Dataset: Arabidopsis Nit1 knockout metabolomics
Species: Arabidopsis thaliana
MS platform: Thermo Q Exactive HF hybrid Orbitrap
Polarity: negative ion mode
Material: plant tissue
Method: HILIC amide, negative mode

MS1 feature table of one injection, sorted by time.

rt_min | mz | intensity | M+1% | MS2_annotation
3.37 | 448.1101 | 5.4e7 | 20 |
3.39 | 61.9870 | 2.1e9 | - |
3.41 | 61.9870 | 2.1e9 | - |
3.44 | 448.1828 | 9.6e6 | 21 |
3.48 | 61.9870 | 2.2e9 | - |
3.51 | 61.9870 | 2.2e9 | - |
3.51 | 63.9912 | 1.9e7 | - |
3.57 | 61.9870 | 2.2e9 | - |
3.62 | 61.9784 | 2.5e7 | - |
3.62 | 61.9962 | 2.0e7 | - |
3.64 | 146.9650 | 9.6e6 | - |
3.65 | 61.9870 | 2.2e9 | - |
3.65 | 63.9912 | 1.9e7 | - |
3.70 | 61.9870 | 2.2e9 | - |
3.70 | 61.9870 | 2.2e9 | - |
3.75 | 61.9870 | 2.2e9 | - |
3.75 | 62.9840 | 1.0e7 | - |
3.75 | 162.9390 | 9.3e6 | - |
3.77 | 61.9870 | 2.3e9 | - |
3.77 | 63.9912 | 2.3e7 | - |
3.77 | 305.0703 | 1.8e7 | 18 |
3.77 | 161.9128 | 7.3e6 | - |
3.77 | 241.9108 | 4.6e6 | - |
3.77 | 61.9870 | 2.0e9 | - |
3.77 | 307.0859 | 4.4e7 | 12 |
3.77 | 133.9907 | 2.1e7 | - |
3.77 | 243.8992 | 1.6e7 | - |
3.77 | 315.0725 | 8.9e6 | 16 |
3.77 | 87.0075 | 7.9e6 | - |
3.77 | 211.0357 | 6.8e6 | - | C8H7N2O5-
3.77 | 245.8948 | 5.9e6 | - |
3.77 | 330.0470 | 5.7e6 | - |
3.77 | 236.0047 | 5.2e6 | - |
3.77 | 309.1015 | 5.0e6 | - |
3.79 | 128.0342 | 2.7e7 | 5 |
3.82 | 89.0232 | 6.5e6 | - |
3.86 | 89.0232 | 7.9e6 | 4 |
3.88 | 72.9918 | 1.2e7 | - |
3.88 | 128.0342 | 1.9e7 | - | C5H6NO3-
3.90 | 61.9870 | 5.9e7 | - |
3.91 | 72.9918 | 1.0e7 | - |
3.95 | 117.0181 | 1.9e8 | 4 | C4H5O4-
3.95 | 72.9918 | 1.2e7 | - |
3.95 | 73.0282 | 9.5e6 | 3 |
3.95 | 100.0028 | 8.5e6 | - |
3.95 | 99.0076 | 5.5e6 | 4 | C4H3O3-
3.95 | 87.0075 | 4.6e6 | - |
3.96 | 128.0342 | 1.8e7 | - | C5H6NO3-
3.97 | 72.9918 | 1.2e7 | - |
3.98 | 118.0216 | 4.8e6 | - |
4.00 | 128.0342 | 1.6e7 | - | C5H6NO3-
4.00 | 253.0930 | 5.7e6 | - |
4.02 | 61.9870 | 4.6e7 | - |
4.05 | 61.9871 | 3.1e7 | - |
4.10 | 61.9871 | 2.9e7 | - |
4.12 | 61.9870 | 3.6e7 | - |
4.15 | 61.9870 | 3.3e7 | - |
4.15 | 128.0342 | 1.2e7 | - | C5H6NO3-
4.17 | 61.9870 | 3.7e7 | - |
4.19 | 112.9868 | 1.2e7 | - |
4.19 | 85.0282 | 5.4e6 | - |
4.21 | 61.9870 | 4.4e7 | - |
4.22 | 112.9868 | 2.0e7 | - |
4.22 | 292.0313 | 5.5e6 | 12 |
4.23 | 255.0188 | 7.2e6 | - |
4.25 | 112.9868 | 2.6e7 | - |
4.26 | 83.0126 | 5.7e6 | - |
4.27 | 226.9961 | 1.8e8 | 7 |
4.27 | 142.9976 | 1.2e8 | 6 | C5H3O5-
4.27 | 129.0182 | 6.1e7 | 5 | C5H5O4-
4.27 | 61.9870 | 4.3e7 | - |
4.27 | 111.0076 | 3.1e7 | 6 |
4.27 | 71.0125 | 1.3e7 | - |
4.27 | 175.0240 | 1.3e7 | 6 |
4.27 | 100.0028 | 6.6e6 | - |
4.27 | 208.9854 | 4.8e6 | - |
4.28 | 173.0083 | 2.4e8 | 7 |
4.28 | 254.0154 | 1.0e8 | - |
4.28 | 347.0258 | 1.0e8 | 13 | C12H11O12-
4.28 | 99.0075 | 5.7e7 | 5 |
4.28 | 365.0363 | 3.7e7 | 12 | C12H13O13-
4.28 | 191.0191 | 2.3e7 | 7 | C6H7O7-
4.28 | 236.0047 | 1.4e7 | - |
4.28 | 85.0282 | 1.3e7 | 4 |
4.28 | 383.0470 | 1.0e7 | 16 |
4.28 | 145.0132 | 1.0e7 | 6 |
4.29 | 112.9869 | 2.6e7 | 4 |
4.29 | 219.0143 | 2.1e7 | 7 | C7H7O8-
4.29 | 237.0251 | 8.7e6 | 7 |
4.29 | 144.0009 | 6.4e6 | 19 |
4.29 | 117.0182 | 5.6e6 | - | C4H5O4-
4.31 | 85.0282 | 9.5e6 | - |
4.32 | 270.9461 | 1.3e8 | 7 |
4.32 | 99.0076 | 3.8e7 | - |
4.32 | 80.9155 | 1.6e7 | - |
4.32 | 78.9175 | 1.4e7 | - |
4.36 | 100.0028 | 4.3e6 | - |
4.36 | 207.0295 | 2.8e7 | - | C10H7O5-
4.39 | 61.9870 | 2.7e7 | - |
4.40 | 100.0028 | 4.4e6 | - |
4.41 | 61.9870 | 3.1e7 | - |
4.45 | 61.9870 | 2.9e7 | - |
4.51 | 61.9870 | 2.2e7 | - |
4.59 | 61.9870 | 1.9e7 | - |
4.62 | 61.9870 | 2.6e7 | - |
4.64 | 103.0025 | 1.3e7 | 3 |
4.66 | 226.9962 | 1.2e8 | 7 |
4.66 | 61.9870 | 3.1e7 | - |
4.66 | 111.0076 | 2.0e7 | 5 |
4.66 | 191.0191 | 1.5e7 | 7 |
4.66 | 219.0143 | 1.3e7 | 8 | C7H7O8-
4.66 | 85.0282 | 8.3e6 | 5 |
4.66 | 237.0251 | 5.5e6 | - |
4.66 | 255.0188 | 5.3e6 | - |
4.66 | 295.0308 | 4.7e6 | - |
4.67 | 173.0084 | 1.4e8 | 7 |
4.67 | 142.9976 | 8.0e7 | 5 | C5H3O5-
4.67 | 347.0258 | 5.4e7 | 13 | C12H11O12-
4.67 | 129.0182 | 3.8e7 | 5 | C5H5O4-
4.67 | 365.0364 | 1.8e7 | 13 | C12H13O13-
4.67 | 71.0125 | 8.2e6 | 4 |
4.67 | 145.0132 | 7.8e6 | 5 |
4.67 | 175.0240 | 7.7e6 | 7 |
4.67 | 383.0471 | 4.6e6 | 12 |
4.67 | 99.0075 | 3.7e7 | 4 |
4.67 | 112.9868 | 1.6e7 | 5 |
4.72 | 74.9897 | 6.7e6 | - |
4.72 | 85.0282 | 5.4e6 | - |
4.74 | 237.0401 | 4.3e6 | 13 |
4.78 | 476.1091 | 7.2e7 | 19 | (Methylsulfanyl)octyl glucosinolate, C16H31NO9S3 [M-H]-
4.78 | 74.9897 | 2.8e7 | 2 |
4.78 | 195.0327 | 1.7e7 | 6 |
4.78 | 71.0125 | 4.1e6 | - |
4.81 | 61.9870 | 2.3e7 | - |
4.83 | 61.9870 | 2.5e7 | - |
4.85 | 61.9870 | 2.3e7 | - |
4.91 | 237.0403 | 2.7e7 | 12 |
4.91 | 121.0283 | 1.5e7 | 8 |
4.94 | 577.1571 | 7.3e6 | 29 |
4.94 | 89.0231 | 5.5e6 | - |
4.96 | 189.0034 | 1.5e7 | 6 | C6H5O7-
4.96 | 117.0182 | 9.7e6 | 4 | C4H5O4-
4.96 | 161.9679 | 7.1e6 | 5 |
4.96 | 379.0157 | 7.0e6 | 14 |
4.96 | 89.0231 | 6.4e6 | 3 |
4.96 | 486.1410 | 4.9e6 | 26 |
4.96 | 161.0083 | 4.3e6 | 7 | C5H5O6-
4.99 | 462.0936 | 1.8e7 | 18 | 7-methylthioheptyl glucosinolate, C15H29NO9S3 [M-H]-
4.99 | 128.0342 | 8.1e6 | - |
4.99 | 353.9961 | 5.6e6 | - |
5.01 | 61.9870 | 1.7e7 | - |
5.02 | 476.1090 | 5.5e7 | 19 | (Methylsulfanyl)octyl glucosinolate, C16H31NO9S3 [M-H]-
5.04 | 61.9870 | 1.9e7 | - |
5.04 | 181.0135 | 8.9e6 | 8 |
5.08 | 61.9870 | 1.8e7 | - |
5.08 | 103.0025 | 6.8e6 | 4 |
5.09 | 61.9870 | 1.6e7 | - |
5.09 | 295.0307 | 1.5e7 | 10 |
5.10 | 577.1571 | 7.1e6 | 27 |
5.13 | 87.0075 | 1.0e7 | 4 |
5.13 | 279.0359 | 7.0e6 | 8 | C9H11O10-
5.13 | 99.0075 | 6.8e6 | - |
5.14 | 61.9870 | 1.5e7 | - |
5.15 | 129.0182 | 4.5e6 | - | C5H5O4-
5.16 | 462.0936 | 2.3e7 | 17 | 7-methylthioheptyl glucosinolate, C15H29NO9S3 [M-H]-
5.17 | 61.9870 | 1.6e7 | - |
5.19 | 61.9870 | 1.4e7 | - |
5.21 | 61.9870 | 1.5e7 | - |
5.27 | 477.0645 | 8.3e7 | 20 |
5.27 | 96.9589 | 4.1e6 | - |
5.30 | 402.0899 | 1.2e7 | 14 |
5.32 | 61.9870 | 1.6e7 | - |
5.32 | 448.0778 | 8.0e6 | 15 |
5.34 | 61.9870 | 1.4e7 | - |
5.36 | 61.9870 | 1.5e7 | - |
5.39 | 128.0342 | 6.6e6 | - |
5.47 | 339.0721 | 2.0e8 | 17 | C15H15O9-
5.47 | 223.0608 | 3.8e7 | 12 | C11H11O5-
5.47 | 133.0131 | 1.7e7 | 5 | C4H5O5-
5.49 | 422.0588 | 2.3e7 | 17 | C15H20NO9S2-
5.51 | 434.0619 | 6.7e7 | 15 | C13H24NO9S3-
5.51 | 96.9588 | 4.2e6 | - |
5.51 | 309.1193 | 5.0e6 | 14 |
5.52 | 388.0744 | 1.3e7 | 12 |
5.54 | 207.0295 | 8.2e6 | - | C10H7O5-
5.54 | 157.0358 | 6.1e6 | 4 | C4H5N4O3-
5.55 | 61.9870 | 1.0e7 | - |
5.57 | 61.9870 | 1.1e7 | - |
5.59 | 61.9870 | 1.1e7 | - |
5.61 | 309.1193 | 7.0e6 | 13 |
5.62 | 61.9870 | 1.1e7 | - |
5.63 | 61.9870 | 1.2e7 | - |
5.66 | 61.9870 | 1.3e7 | - |
5.68 | 61.9870 | 1.2e7 | - |
5.74 | 420.0464 | 3.1e8 | 15 |
5.74 | 500.0035 | 8.9e6 | 16 |
5.74 | 96.9588 | 6.6e6 | - |
5.80 | 61.9870 | 1.3e7 | - |
5.81 | 254.0154 | 2.0e7 | 7 |
5.83 | 61.9870 | 1.4e7 | - |
5.85 | 223.0245 | 5.2e6 | 12 |
5.86 | 151.0602 | 6.6e6 | 6 |
5.88 | 61.9870 | 1.4e7 | - |
5.88 | 226.9962 | 1.1e7 | - |
5.91 | 593.1522 | 5.0e6 | 29 |
5.94 | 531.0996 | 8.9e6 | - |
5.94 | 149.0233 | 4.4e6 | - |
5.96 | 149.0233 | 7.9e6 | 8 |
5.97 | 339.0721 | 4.8e8 | 17 | Sinapoyl malate, C15H16O9 [M-H]-
5.97 | 223.0608 | 2.6e8 | 12 |
5.97 | 679.1528 | 6.0e7 | 33 | C30H31O18-
5.97 | 84.7677 | 5.2e6 | - |
5.98 | 477.0645 | 8.4e7 | 21 |
5.98 | 419.0293 | 1.1e7 | 14 |
6.00 | 96.9589 | 3.7e7 | - |
6.00 | 299.9854 | 2.0e7 | 8 |
6.00 | 437.0397 | 1.2e7 | 19 | C15H17O13S-
6.00 | 447.0539 | 2.2e8 | 19 |
6.00 | 194.9269 | 8.1e6 | - |
6.02 | 61.9870 | 5.9e6 | - |
6.04 | 406.0308 | 4.7e6 | 13 | 3-Methylthio-n-propyl glucosinolate, C11H21NO9S3 [M-H]-
6.07 | 61.9870 | 9.5e6 | - |
6.10 | 61.9870 | 9.7e6 | - |
6.13 | 128.0342 | 5.7e6 | - |
6.17 | 61.9871 | 1.0e7 | - |
6.20 | 61.9870 | 1.1e7 | - |
6.23 | 61.9870 | 1.1e7 | - |
6.28 | 61.9870 | 1.3e7 | - |
6.30 | 61.9870 | 1.2e7 | - |
6.34 | 61.9870 | 1.2e7 | - |
6.37 | 254.0154 | 1.8e7 | 7 |
6.38 | 61.9870 | 1.3e7 | - |
6.40 | 61.9870 | 1.3e7 | - |
6.43 | 61.9870 | 1.2e7 | - |
6.44 | 339.1085 | 9.6e6 | 18 |
6.47 | 61.9870 | 1.3e7 | - |
6.49 | 61.9870 | 1.2e7 | - |
6.51 | 61.9870 | 1.2e7 | - |
6.54 | 61.9870 | 1.0e7 | - |
6.55 | 285.0617 | 1.1e7 | 14 |
6.58 | 195.8104 | 8.2e6 | - |
6.58 | 492.1042 | 9.0e7 | 19 | C16H30NO10S3-
6.59 | 223.0246 | 6.2e6 | 11 |
6.61 | 226.9961 | 1.0e8 | 7 |
6.61 | 339.1085 | 2.5e7 | 20 |
6.61 | 160.8411 | 1.1e7 | 5 |
6.61 | 208.9854 | 4.6e6 | 8 |
6.61 | 505.1358 | 1.8e7 | 26 |
6.61 | 173.0084 | 7.4e6 | 7 |
6.61 | 191.0191 | 5.7e6 | 8 | C6H7O7-
6.61 | 142.9976 | 5.7e6 | 5 | C5H3O5-
6.61 | 129.0182 | 4.8e6 | 6 | C5H5O4-
6.62 | 61.9870 | 7.4e6 | - |
6.64 | 339.0723 | 6.1e7 | 16 | Sinapoyl malate, C15H16O9 [M-H]-
6.64 | 223.0609 | 3.3e7 | 11 |
6.64 | 99.0075 | 7.9e6 | - | C4H3O3-
6.64 | 187.0373 | 5.6e6 | 5 |
6.64 | 129.0182 | 4.8e6 | - | C5H5O4-
6.65 | 72.9918 | 4.5e6 | 3 |
6.67 | 218.0303 | 2.8e7 | 7 |
6.67 | 197.8074 | 1.2e7 | - |
6.67 | 100.0028 | 1.1e7 | 4 |
6.67 | 61.9870 | 7.9e6 | - |
6.67 | 199.8045 | 5.7e6 | - |
6.67 | 285.0617 | 4.7e7 | 13 |
6.68 | 571.1313 | 6.2e6 | 26 |
6.74 | 169.0399 | 2.3e7 | 11 |
6.76 | 164.0708 | 4.6e6 | 10 | C9H11NO2 [M-H]-
6.89 | 128.9584 | 1.8e8 | 2 |
6.89 | 296.8823 | 2.7e7 | 5 |
6.89 | 380.8439 | 1.7e7 | 5 |
6.89 | 212.9205 | 9.9e6 | 4 |
6.89 | 464.8053 | 7.5e6 | 7 |
6.89 | 548.7671 | 4.7e6 | 9 |
7.15 | 61.9870 | 5.0e6 | - |
7.19 | 321.0651 | 8.2e6 | 13 |
7.24 | 61.9870 | 9.3e6 | - |
7.26 | 61.9870 | 8.6e6 | - |
7.30 | 61.9870 | 1.2e7 | - |
7.39 | 242.0517 | 1.1e7 | 7 |
7.39 | 215.0324 | 8.9e6 | 6 |
7.40 | 61.9870 | 2.2e7 | - |
7.40 | 179.0554 | 9.6e6 | 7 |
7.41 | 89.0232 | 4.1e6 | 4 |
7.44 | 61.9870 | 2.1e7 | - |
7.44 | 89.0232 | 4.2e6 | 4 |
7.48 | 61.9870 | 1.8e7 | - |
7.48 | 146.9650 | 5.3e6 | - |
7.50 | 61.9870 | 2.0e7 | - |
7.53 | 61.9870 | 1.5e7 | - |
7.53 | 254.0154 | 1.1e7 | 7 |
7.53 | 450.0572 | 1.0e7 | 16 | (Methylsulfinyl)pentyl glucosinolate, C13H25NO10S3 [M-H]-
7.60 | 112.9845 | 3.5e7 | 2 |
7.60 | 179.0553 | 2.5e7 | 7 |
7.60 | 89.0232 | 1.1e7 | 4 |
7.60 | 225.0613 | 9.9e6 | 7 |
7.60 | 119.0338 | 6.4e6 | 4 | C4H7O4-
7.60 | 504.0293 | 5.7e6 | 16 |
7.60 | 142.9976 | 5.7e6 | 6 |
7.60 | 113.0232 | 5.5e6 | 5 |
7.61 | 436.0414 | 4.8e7 | 15 | Glucoraphanin, C12H23NO10S3 [M-H]-
7.61 | 163.0604 | 1.1e7 | 7 | C6H11O5-
7.61 | 323.1350 | 7.3e6 | 15 |
7.61 | 422.0260 | 5.4e6 | 15 | Glucoiberin, C11H21NO10S3 [M-H]-
7.62 | 128.0342 | 1.0e7 | 6 |
7.62 | 105.0181 | 6.6e6 | 4 |
7.63 | 175.0240 | 3.4e8 | 7 |
7.63 | 145.0132 | 1.6e7 | 5 | C5H5O5-
7.63 | 238.0356 | 1.3e7 | 12 | C10H8NO6-
7.63 | 122.0236 | 1.1e7 | 7 |
7.63 | 172.0972 | 9.2e6 | 8 |
7.64 | 115.0025 | 7.3e7 | 5 |
7.64 | 173.0085 | 1.8e7 | 6 |
7.64 | 112.9846 | 1.0e7 | - |
7.64 | 231.0145 | 6.0e6 | 8 | C8H7O8-
7.66 | 133.0131 | 1.8e8 | 4 | C4H5O5-
7.66 | 129.0183 | 9.0e6 | 6 | C5H5O4-
7.66 | 309.0466 | 7.7e6 | 10 |
7.66 | 71.0125 | 7.3e6 | 3 |
7.66 | 101.0232 | 6.7e6 | 4 |
7.66 | 351.0572 | 4.8e6 | 13 | C12H15O12-
7.66 | 61.9870 | 4.7e6 | - |
7.68 | 61.9870 | 1.0e7 | - |
7.68 | 149.0446 | 8.1e6 | - |
7.69 | 61.9870 | 1.8e7 | - |
7.70 | 130.9911 | 2.6e7 | - |
7.70 | 272.0626 | 2.2e7 | 8 |
7.70 | 245.0434 | 4.5e6 | 6 |
7.71 | 61.9870 | 1.2e7 | - |
7.77 | 202.0352 | 6.6e6 | 7 | C7H8NO6-
7.78 | 134.0165 | 5.1e6 | - |
7.81 | 134.0167 | 4.1e6 | - |
7.97 | 61.9870 | 7.1e6 | - |
7.98 | 133.0131 | 3.4e8 | 5 | C4H5O5-
7.98 | 209.0663 | 4.7e7 | 8 | C7H13O7-
7.98 | 115.0025 | 2.2e7 | 5 |
7.98 | 135.0288 | 1.4e7 | 4 |
7.98 | 149.0446 | 6.0e6 | 5 |
7.98 | 88.0392 | 5.3e6 | 3 |
7.99 | 61.9870 | 4.7e6 | - |
8.05 | 452.0543 | 6.4e6 | 15 |
8.05 | 435.0640 | 5.5e6 | 15 | C13H23O12S2-
8.13 | 118.0498 | 8.5e7 | 5 |
8.13 | 209.0663 | 4.0e7 | 7 | C7H13O7-
8.13 | 165.0396 | 1.9e7 | 5 |
8.13 | 61.9870 | 7.1e6 | - |
8.13 | 147.0289 | 5.6e6 | 5 |
8.13 | 191.0192 | 4.2e6 | 7 | C6H7O7-
8.13 | 179.0554 | 4.2e6 | 5 |
8.16 | 61.9870 | 5.1e6 | - |
8.18 | 134.0168 | 4.2e6 | - |
8.25 | 133.0131 | 1.2e8 | 4 | C4H5O5-
8.26 | 61.9870 | 4.6e6 | - |
8.31 | 404.1046 | 5.5e7 | 13 |
8.31 | 475.1307 | 1.7e7 | 19 |
8.31 | 231.9315 | 4.8e6 | - |
8.32 | 387.1146 | 1.5e8 | 14 |
8.32 | 341.1090 | 5.4e7 | 13 |
8.32 | 683.2263 | 1.0e7 | 26 |
8.36 | 224.0562 | 7.2e6 | 11 | C10H10NO5-
8.36 | 566.1733 | 5.0e6 | 22 |
8.36 | 311.0445 | 6.5e6 | 11 | C10H15O9S-
8.39 | 313.1143 | 6.5e6 | 12 |
8.39 | 359.1199 | 4.5e6 | 12 |
8.39 | 376.1099 | 6.3e6 | 12 |
8.46 | 491.0943 | 5.9e6 | 14 |
8.47 | 245.0431 | 2.4e8 | 7 | C6H14O8P-
8.47 | 133.0131 | 2.3e8 | 0 | C4H5O5-
8.47 | 146.0642 | 3.2e7 | 1 |
8.47 | 61.9870 | 2.2e7 | - |
8.47 | 115.0025 | 1.5e7 | - |
8.47 | 128.0342 | 1.1e7 | 5 | C5H6NO3-
8.47 | 134.0165 | 9.5e6 | 3 |
8.48 | 145.0608 | 5.4e8 | 0 |
8.48 | 127.0502 | 2.1e7 | 6 | C5H7N2O2-
8.48 | 150.0922 | 8.7e6 | 6 |
8.48 | 291.1312 | 6.4e6 | 12 | C10H19N4O6-
8.48 | 402.1650 | 5.9e6 | 18 |
8.48 | 302.1012 | 4.7e6 | 11 |
8.48 | 146.0580 | 4.3e6 | 7 |
8.51 | 337.0779 | 8.5e7 | 13 | ascorbyl glucoside, C12H18O11 [M-H]-
8.51 | 227.0229 | 6.6e6 | 5 | C6H11O7S-
8.54 | 175.0465 | 2.6e7 | 4 | C4H8N4O4 [M-H]-
8.54 | 351.1021 | 1.1e7 | 7 | C8H15N8O8-
8.54 | 89.0344 | 8.0e6 | 2 |
8.54 | 104.0341 | 7.9e7 | 3 |
8.54 | 165.0396 | 2.0e7 | 6 |
8.54 | 61.9870 | 1.5e7 | - |
8.54 | 132.0404 | 1.3e7 | - |
8.54 | 209.0663 | 1.0e7 | 8 | C7H13O7-
8.54 | 191.0191 | 6.4e6 | 8 | C6H7O7-
8.54 | 147.0289 | 6.2e6 | - | C5H7O5-
8.61 | 113.0345 | 2.4e7 | 0 |
8.61 | 165.0396 | 1.9e7 | - |
8.61 | 114.0185 | 1.1e7 | 4 | C4H4NO3-
8.61 | 134.0165 | 8.1e6 | - |
8.61 | 131.0451 | 2.0e8 | 0 |
8.61 | 61.9870 | 2.4e7 | - |
8.61 | 132.0485 | 8.4e6 | 1 |
8.61 | 285.0819 | 4.6e6 | 8 |
